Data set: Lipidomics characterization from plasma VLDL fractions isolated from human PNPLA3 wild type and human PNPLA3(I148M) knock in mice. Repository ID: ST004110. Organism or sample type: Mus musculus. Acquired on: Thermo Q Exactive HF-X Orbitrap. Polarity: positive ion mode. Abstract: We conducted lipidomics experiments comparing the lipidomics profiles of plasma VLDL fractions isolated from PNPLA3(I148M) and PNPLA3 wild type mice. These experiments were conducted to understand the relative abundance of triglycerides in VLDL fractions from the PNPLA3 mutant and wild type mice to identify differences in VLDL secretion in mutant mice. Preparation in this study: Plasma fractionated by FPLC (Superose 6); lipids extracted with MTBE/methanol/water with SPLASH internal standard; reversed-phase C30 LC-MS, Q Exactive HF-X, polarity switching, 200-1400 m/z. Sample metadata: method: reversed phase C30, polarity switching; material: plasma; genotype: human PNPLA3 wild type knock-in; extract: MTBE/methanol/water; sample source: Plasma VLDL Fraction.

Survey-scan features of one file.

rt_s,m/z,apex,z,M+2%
72,249.147,1.2e5,-,-
72,292.212,1.2e5,-,-
72,288.217,1.2e5,-,-
72,337.198,1.2e5,-,-
72,208.169,1.1e5,-,-
73,240.069,3.3e5,-,-
73,365.192,3.2e5,-,-
73,256.046,2.4e5,-,-
73,313.198,1.8e5,-,-
73,221.175,1.4e5,-,-
73,466.175,1.4e5,-,-
73,240.196,1.4e5,-,-
73,284.185,1.3e5,-,-
74,235.190,1.7e5,-,-
74,265.201,1.5e5,-,-
74,272.222,1.4e5,-,-
74,237.185,1.3e5,-,-
74,304.212,1.2e5,-,-
74,270.206,1.2e5,-,-
74,293.109,1.2e5,-,-
75,423.199,4.2e5,1,-
75,306.290,3.2e5,-,-
75,360.268,3.0e5,1,-
75,257.172,2.3e5,-,-
75,223.169,1.5e5,-,-
75,340.211,1.5e5,-,-
75,296.243,1.4e5,-,-
75,352.247,1.3e5,-,-
75,312.180,1.3e5,-,-
75,211.169,1.2e5,-,-
75,306.191,1.2e5,-,-
75,218.190,1.1e5,-,-
76,381.311,3.2e5,-,-
76,254.211,2.3e5,-,-
76,359.954,2.3e5,-,-
76,418.244,2.0e5,-,-
76,368.264,1.6e5,-,-
76,239.164,1.5e5,-,-
77,357.956,4.1e5,-,-
77,310.235,2.5e5,-,-
